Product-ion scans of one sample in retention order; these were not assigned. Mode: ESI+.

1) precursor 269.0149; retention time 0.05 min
73.047(0.44)
91.058(0.71)
93.055(0.27)
171.070(0.19)
173.913(0.24)
224.209(0.20)
254.961(0.71)
266.998(1.00)

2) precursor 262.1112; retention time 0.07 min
73.048(0.39)
91.058(0.63)
221.084(0.09)
239.067(0.04)
239.095(1.00)

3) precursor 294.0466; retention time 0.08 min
50.023(0.06)
52.978(0.06)
122.977(0.07)
224.130(0.10)
239.094(0.10)
269.015(1.00)
270.997(0.10)
271.028(0.32)
284.026(0.12)
285.010(0.46)
294.046(0.21)

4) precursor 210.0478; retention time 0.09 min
65.373(0.46)
91.058(0.47)
106.386(0.51)
157.354(0.46)
210.049(1.00)

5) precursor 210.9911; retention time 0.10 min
50.013(1.00)
72.024(0.96)
195.173(0.83)

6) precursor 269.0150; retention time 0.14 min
73.047(0.31)
91.058(0.44)
93.055(0.18)
135.011(0.18)
229.000(0.25)
254.961(0.44)
266.997(1.00)

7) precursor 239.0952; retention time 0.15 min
65.886(0.57)
66.046(0.63)
73.047(0.78)
91.058(0.89)
206.928(0.69)
214.988(0.77)
229.001(1.00)

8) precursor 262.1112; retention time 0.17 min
73.048(0.30)
91.058(0.57)
221.085(0.11)
239.067(0.03)
239.095(1.00)

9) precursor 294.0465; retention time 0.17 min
135.923(0.06)
146.017(0.07)
218.808(0.05)
224.138(0.08)
239.094(0.10)
252.982(0.06)
268.981(0.10)
269.014(1.00)
270.998(0.07)
271.030(0.28)
285.010(0.30)
287.025(0.06)
294.047(0.25)

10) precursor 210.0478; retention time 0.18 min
79.888(0.34)
91.058(0.53)
199.840(0.31)
210.048(1.00)

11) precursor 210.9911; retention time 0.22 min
58.678(0.87)
69.158(0.86)
69.874(0.91)
72.737(0.89)
79.085(1.00)
94.157(0.97)
183.508(0.92)
184.998(0.97)

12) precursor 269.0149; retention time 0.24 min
73.047(0.82)
91.058(0.63)
102.972(0.23)
130.974(0.21)
240.948(0.29)
253.956(0.37)
254.961(0.67)
266.998(1.00)

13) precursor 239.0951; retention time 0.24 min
73.048(0.49)
91.058(1.00)
211.027(0.43)
229.003(0.53)

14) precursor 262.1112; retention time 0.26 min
73.047(0.34)
91.058(0.63)
221.085(0.09)
239.067(0.03)
239.095(1.00)

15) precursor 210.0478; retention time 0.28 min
91.058(1.00)
111.108(0.53)
123.889(0.55)
180.966(0.59)
210.048(0.94)

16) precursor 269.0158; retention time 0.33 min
69.071(0.51)
156.077(0.64)
254.963(0.78)
267.000(1.00)

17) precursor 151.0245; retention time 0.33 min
72.938(0.34)
81.071(0.28)
90.948(0.31)
95.050(0.30)
95.086(0.47)
109.065(0.36)
109.102(0.31)
109.904(0.33)
118.036(0.27)
123.081(0.40)
128.020(0.52)
133.008(0.43)
146.031(0.45)
151.025(1.00)

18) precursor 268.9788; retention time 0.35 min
104.985(0.02)
224.145(0.02)
250.821(0.02)
254.963(0.03)
267.000(0.05)
268.978(1.00)

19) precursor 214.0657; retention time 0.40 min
55.935(0.04)
57.071(0.04)
69.070(0.04)
135.024(0.04)
141.001(0.05)
153.034(0.10)
157.991(0.06)
169.991(0.03)
170.026(0.13)
176.001(0.03)
188.037(0.10)
191.050(0.40)
209.060(1.00)
214.066(0.04)

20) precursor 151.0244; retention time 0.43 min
67.055(0.40)
79.055(0.21)
81.071(0.65)
93.070(0.28)
95.086(0.56)
100.025(0.26)
105.136(0.19)
109.065(0.67)
109.102(0.60)
123.081(0.29)
128.020(0.53)
132.959(0.19)
146.030(0.21)
151.024(1.00)

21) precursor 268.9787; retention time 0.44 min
137.895(0.02)
224.154(0.03)
231.123(0.02)
254.964(0.02)
267.000(0.03)
268.978(1.00)

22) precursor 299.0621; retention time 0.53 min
73.047(0.07)
281.051(0.07)
283.030(0.18)
285.029(0.14)
299.062(1.00)

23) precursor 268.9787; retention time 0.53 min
58.958(0.02)
224.163(0.04)
231.925(0.02)
267.001(0.03)
268.979(1.00)

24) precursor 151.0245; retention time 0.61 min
67.055(0.61)
81.071(0.57)
90.948(0.35)
93.070(0.32)
95.086(0.81)
105.071(0.49)
109.065(0.59)
109.102(0.44)
123.081(0.54)
128.019(0.87)
132.959(0.36)
133.065(0.32)
146.031(0.38)
151.024(1.00)

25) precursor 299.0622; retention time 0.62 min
54.034(0.07)
63.035(0.07)
91.058(0.09)
96.060(0.06)
156.908(0.07)
221.032(0.11)
281.050(0.09)
283.031(0.18)
285.028(0.08)
299.062(1.00)

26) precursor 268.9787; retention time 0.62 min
186.006(0.03)
216.892(0.02)
224.174(0.04)
266.999(0.03)
268.979(1.00)

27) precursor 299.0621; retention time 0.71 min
69.091(0.06)
91.058(0.06)
216.890(0.05)
266.999(0.08)
275.732(0.05)
283.030(0.12)
285.028(0.07)
299.062(1.00)

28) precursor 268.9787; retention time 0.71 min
90.014(0.02)
221.046(0.06)
235.902(0.03)
268.978(1.00)

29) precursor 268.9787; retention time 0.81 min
68.975(0.02)
70.002(0.02)
195.135(0.02)
195.964(0.02)
221.036(0.03)
221.057(0.05)
244.884(0.02)
268.978(1.00)

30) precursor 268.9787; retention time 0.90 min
100.056(0.02)
224.199(0.03)
267.000(0.03)
268.979(1.00)

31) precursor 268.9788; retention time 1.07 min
51.927(0.02)
189.084(0.03)
224.195(0.04)
240.990(0.03)
268.979(1.00)

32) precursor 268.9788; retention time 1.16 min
51.601(0.03)
52.464(0.02)
60.796(0.03)
61.310(0.03)
83.801(0.03)
100.795(0.03)
101.699(0.02)
220.399(0.05)
220.423(0.05)
245.887(0.04)
268.979(1.00)

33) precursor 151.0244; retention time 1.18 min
81.070(0.44)
93.070(0.38)
95.086(0.69)
100.025(0.67)
105.070(0.63)
107.086(0.35)
109.065(0.51)
118.035(0.30)
123.080(0.45)
123.117(0.36)
128.019(1.00)
146.030(0.66)
151.024(0.99)

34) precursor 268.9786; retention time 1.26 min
57.070(0.03)
224.194(0.05)
235.901(0.03)
236.000(0.03)
245.887(0.04)
254.758(0.03)
268.978(1.00)

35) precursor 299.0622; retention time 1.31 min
55.939(0.05)
164.087(0.05)
216.983(0.06)
267.001(0.06)
280.129(0.07)
281.053(0.06)
283.031(0.20)
285.027(0.15)
299.062(1.00)

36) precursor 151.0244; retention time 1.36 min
67.055(0.43)
86.993(0.32)
95.086(0.94)
100.025(0.53)
105.070(0.35)
109.101(0.54)
118.035(0.49)
123.081(0.44)
128.019(1.00)
151.024(0.88)

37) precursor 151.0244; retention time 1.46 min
67.055(0.47)
81.070(0.59)
82.014(0.30)
93.071(0.34)
95.086(0.73)
100.025(0.62)
105.004(0.39)
105.071(0.51)
109.065(0.41)
109.102(0.36)
123.081(0.37)
128.019(0.94)
146.030(0.57)
151.024(1.00)

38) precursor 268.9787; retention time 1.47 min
54.918(0.03)
217.891(0.03)
224.190(0.04)
245.887(0.03)
267.002(0.03)
268.978(1.00)

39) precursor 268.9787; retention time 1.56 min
77.047(0.03)
131.057(0.03)
245.886(0.04)
266.999(0.03)
268.979(1.00)

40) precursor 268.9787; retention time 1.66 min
166.912(0.03)
224.193(0.04)
245.886(0.05)
266.998(0.03)
268.979(1.00)

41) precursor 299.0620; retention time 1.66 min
91.058(0.06)
216.986(0.10)
217.011(0.24)
267.000(0.06)
283.031(0.18)
285.031(0.09)
299.062(1.00)

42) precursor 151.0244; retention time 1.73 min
67.055(0.31)
81.070(0.32)
90.948(0.28)
91.904(0.34)
95.086(0.44)
100.025(0.52)
105.070(0.27)
109.065(0.38)
118.035(0.40)
123.081(0.46)
128.020(1.00)
131.953(0.28)
146.030(0.45)
151.024(0.88)

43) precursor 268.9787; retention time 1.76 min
58.292(0.02)
72.693(0.02)
77.354(0.02)
90.688(0.02)
105.595(0.02)
224.196(0.03)
235.900(0.03)
268.979(1.00)

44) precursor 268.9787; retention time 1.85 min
80.975(0.03)
93.042(0.03)
217.892(0.03)
224.209(0.04)
245.890(0.05)
267.001(0.04)
268.979(1.00)

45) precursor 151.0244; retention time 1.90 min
81.071(0.56)
93.070(0.42)
95.086(0.75)
100.025(0.99)
105.004(0.41)
105.070(0.48)
109.065(0.77)
109.102(0.39)
118.035(0.66)
123.081(0.43)
128.019(1.00)
131.953(0.42)
146.030(0.57)
151.024(0.76)

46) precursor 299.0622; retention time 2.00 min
53.045(0.05)
69.929(0.04)
91.058(0.06)
101.139(0.05)
144.860(0.05)
219.760(0.20)
272.756(0.05)
283.031(0.21)
285.029(0.06)
299.062(1.00)

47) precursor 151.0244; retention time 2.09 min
59.021(0.25)
81.071(0.46)
95.086(0.29)
100.025(0.62)
105.003(0.31)
105.070(0.39)
109.065(0.45)
118.035(0.31)
123.081(0.62)
128.020(1.00)
132.960(0.30)
146.031(0.46)
151.025(0.84)

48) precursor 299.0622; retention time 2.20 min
75.977(0.05)
162.860(0.05)
169.829(0.05)
267.000(0.08)
274.911(0.06)
281.053(0.09)
283.031(0.18)
285.029(0.07)
299.062(1.00)

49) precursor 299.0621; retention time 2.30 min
266.159(0.05)
266.999(0.08)
283.030(0.18)
285.027(0.07)
299.062(1.00)

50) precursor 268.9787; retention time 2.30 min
216.889(0.03)
224.205(0.03)
233.974(0.02)
245.889(0.03)
267.000(0.04)
268.979(1.00)

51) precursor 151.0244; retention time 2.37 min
81.071(0.37)
82.014(0.29)
93.055(0.34)
95.086(0.74)
100.025(0.29)
109.065(0.27)
109.101(0.45)
118.035(0.52)
123.080(0.55)
128.020(1.00)
146.030(0.29)
151.024(0.99)

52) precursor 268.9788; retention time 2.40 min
73.057(0.02)
224.196(0.03)
224.219(0.03)
245.887(0.03)
266.997(0.03)
268.979(1.00)

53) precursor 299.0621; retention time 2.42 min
91.058(0.09)
144.857(0.06)
189.950(0.06)
197.176(0.06)
219.765(0.10)
283.030(0.24)
285.028(0.18)
299.062(1.00)

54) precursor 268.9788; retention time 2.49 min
114.854(0.03)
139.157(0.03)
224.211(0.05)
244.886(0.04)
266.998(0.04)
268.978(1.00)

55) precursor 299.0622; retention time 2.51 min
67.091(0.04)
157.930(0.05)
218.863(0.21)
283.031(0.23)
285.027(0.10)
299.062(1.00)

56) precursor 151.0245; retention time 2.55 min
81.070(0.30)
86.994(0.28)
91.904(0.23)
95.086(0.36)
100.025(0.56)
105.070(0.39)
107.086(0.31)
109.065(0.23)
118.035(0.34)
123.081(0.28)
128.020(0.84)
133.008(0.26)
146.030(0.37)
151.025(1.00)

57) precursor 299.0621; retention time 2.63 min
98.911(0.07)
121.014(0.06)
224.214(0.10)
269.119(0.07)
283.029(0.20)
285.027(0.12)
291.199(0.06)
299.062(1.00)

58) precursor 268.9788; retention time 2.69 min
52.028(0.03)
215.776(0.02)
224.199(0.04)
254.964(0.03)
267.000(0.05)
268.979(1.00)

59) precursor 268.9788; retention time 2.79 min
141.098(0.03)
224.202(0.04)
245.886(0.04)
245.973(0.03)
268.978(1.00)

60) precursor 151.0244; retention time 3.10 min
81.071(0.53)
95.086(0.31)
100.025(0.73)
105.003(0.33)
105.070(0.40)
109.065(0.34)
109.101(0.33)
114.945(0.28)
117.966(0.26)
118.035(0.50)
123.081(0.51)
128.020(1.00)
146.030(0.68)
151.024(0.77)

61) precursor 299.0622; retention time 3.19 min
221.060(0.15)
283.030(0.19)
285.028(0.08)
299.062(1.00)

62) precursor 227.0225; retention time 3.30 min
56.040(0.16)
68.004(0.21)
86.097(0.47)
132.011(0.19)
144.952(0.19)
182.155(0.18)
188.897(0.23)
216.891(0.44)
224.928(0.20)
227.021(1.00)

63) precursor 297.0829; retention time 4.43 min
52.016(0.11)
60.057(0.12)
91.058(0.19)
108.865(0.14)
160.950(0.15)
194.024(0.15)
241.120(0.15)
267.000(0.41)
283.032(1.00)

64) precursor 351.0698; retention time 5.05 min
173.095(0.65)
205.085(0.88)
287.107(0.07)
351.069(1.00)

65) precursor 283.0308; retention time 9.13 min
224.163(0.14)
224.185(0.11)
266.998(0.13)
268.978(1.00)

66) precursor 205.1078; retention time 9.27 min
123.092(0.04)
137.009(0.03)
153.004(0.13)
155.019(0.24)
171.014(1.00)
194.030(0.03)
197.066(0.23)

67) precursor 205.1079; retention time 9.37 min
153.004(0.12)
155.019(0.25)
171.014(1.00)
197.066(0.21)

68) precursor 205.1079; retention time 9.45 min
123.092(0.04)
137.009(0.03)
153.004(0.13)
155.019(0.22)
171.014(1.00)
197.066(0.20)

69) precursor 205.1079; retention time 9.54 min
153.004(0.14)
155.019(0.22)
171.014(1.00)
197.066(0.19)

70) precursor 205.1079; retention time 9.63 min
153.004(0.14)
155.019(0.26)
171.014(1.00)
194.030(0.04)
197.066(0.21)

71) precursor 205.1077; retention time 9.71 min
153.004(0.15)
155.019(0.22)
171.014(1.00)
197.066(0.20)

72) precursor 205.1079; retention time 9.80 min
137.009(0.03)
153.004(0.12)
155.019(0.22)
171.014(1.00)
197.066(0.18)

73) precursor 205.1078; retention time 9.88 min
153.004(0.12)
155.019(0.25)
171.014(1.00)
197.066(0.20)

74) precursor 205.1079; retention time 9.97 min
153.004(0.12)
155.019(0.23)
171.014(1.00)
197.066(0.19)

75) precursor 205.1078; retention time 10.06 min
137.009(0.03)
153.004(0.14)
155.019(0.24)
171.014(1.00)
197.066(0.20)

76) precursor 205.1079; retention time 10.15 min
137.009(0.03)
153.004(0.13)
155.019(0.23)
171.014(1.00)
197.066(0.19)

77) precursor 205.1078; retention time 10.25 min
137.009(0.03)
153.004(0.12)
155.019(0.23)
171.014(1.00)
197.066(0.17)

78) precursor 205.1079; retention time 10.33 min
137.008(0.03)
153.004(0.16)
155.019(0.23)
171.014(1.00)
197.066(0.20)

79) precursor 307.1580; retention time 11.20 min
134.097(0.15)
197.012(0.25)
198.991(0.15)
213.007(0.36)
214.986(0.51)
225.043(0.16)
229.002(1.00)
232.997(0.25)
239.059(0.12)
241.037(0.10)
247.013(0.28)
257.034(0.21)
289.181(0.16)
307.158(0.13)

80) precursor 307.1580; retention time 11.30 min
134.097(0.10)
197.012(0.32)
198.992(0.19)
213.007(0.47)
214.986(0.52)
225.043(0.12)
229.002(1.00)
232.996(0.27)
239.059(0.17)
241.038(0.13)
247.012(0.34)
255.053(0.13)
257.034(0.19)
307.158(0.16)

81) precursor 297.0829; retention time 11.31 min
57.071(0.04)
73.048(0.14)
81.070(0.05)
91.058(0.27)
95.086(0.04)
121.101(0.03)
221.128(0.06)
225.044(0.12)
265.022(0.07)
266.999(0.32)
281.051(0.12)
283.031(1.00)

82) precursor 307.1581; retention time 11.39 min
134.097(0.10)
197.012(0.29)
198.991(0.16)
213.007(0.52)
214.986(0.58)
225.045(0.14)
229.002(1.00)
232.997(0.29)
239.059(0.16)
241.039(0.16)
247.012(0.37)
255.055(0.11)
257.032(0.20)
307.157(0.11)

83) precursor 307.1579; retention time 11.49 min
197.012(0.29)
198.991(0.22)
213.006(0.40)
214.986(0.54)
220.763(0.09)
225.043(0.18)
229.002(1.00)
232.997(0.26)
239.058(0.16)
241.038(0.16)
247.013(0.35)
255.055(0.13)
257.033(0.26)
307.158(0.13)

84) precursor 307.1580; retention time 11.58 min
197.012(0.35)
198.991(0.21)
213.007(0.43)
214.986(0.57)
225.043(0.15)
229.002(1.00)
232.997(0.25)
239.059(0.13)
241.038(0.13)
247.012(0.37)
248.990(0.08)
255.053(0.11)
257.033(0.23)
307.157(0.14)

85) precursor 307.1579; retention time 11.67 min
197.012(0.30)
198.991(0.16)
213.007(0.42)
214.986(0.49)
225.043(0.16)
229.002(1.00)
232.997(0.24)
239.059(0.15)
241.038(0.17)
247.012(0.35)
248.992(0.07)
255.055(0.16)
257.033(0.22)
307.156(0.14)

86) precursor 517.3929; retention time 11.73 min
89.060(0.09)
197.011(0.31)
198.991(0.18)
213.007(0.34)
214.986(0.43)
216.988(0.29)
229.002(1.00)
232.996(0.17)
239.059(0.18)
241.039(0.09)
247.012(0.36)
255.052(0.14)
257.032(0.16)
517.392(0.24)

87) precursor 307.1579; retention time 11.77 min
197.012(0.31)
198.991(0.21)
213.007(0.39)
214.986(0.56)
225.043(0.18)
229.002(1.00)
230.982(0.10)
232.997(0.22)
239.058(0.15)
241.038(0.17)
247.012(0.35)
255.053(0.12)
257.033(0.19)
307.158(0.13)

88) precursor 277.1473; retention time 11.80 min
73.048(0.08)
91.058(0.09)
209.048(1.00)
217.773(0.11)
235.170(0.08)
251.095(0.19)

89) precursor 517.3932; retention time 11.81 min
197.013(0.31)
198.992(0.17)
213.007(0.41)
214.986(0.48)
225.043(0.12)
229.002(1.00)
232.996(0.20)
239.060(0.09)
241.038(0.11)
247.012(0.32)
255.054(0.11)
257.033(0.16)
303.340(0.08)
517.392(0.19)

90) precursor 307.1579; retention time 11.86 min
197.012(0.28)
198.991(0.19)
213.007(0.46)
214.986(0.51)
225.043(0.22)
229.002(1.00)
230.981(0.08)
232.997(0.22)
239.058(0.16)
241.038(0.19)
247.012(0.35)
255.054(0.16)
257.033(0.24)
307.158(0.14)

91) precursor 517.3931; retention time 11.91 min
197.012(0.27)
198.991(0.20)
213.007(0.44)
214.986(0.51)
225.043(0.12)
229.002(1.00)
232.997(0.23)
239.059(0.15)
241.038(0.10)
247.013(0.31)
248.991(0.09)
255.054(0.12)
257.034(0.11)
517.389(0.21)

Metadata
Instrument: Q Exactive HF
Preparation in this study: Methanol extract or standards injected on Kinetex C18 micro-flow column (150x1 mm) with water/acetonitrile 0.1% formic acid gradient; post-column ammonium acetate make-up and chymotrypsin infusion; Q Exactive HF, positive mode.
Run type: pooled QC
Title: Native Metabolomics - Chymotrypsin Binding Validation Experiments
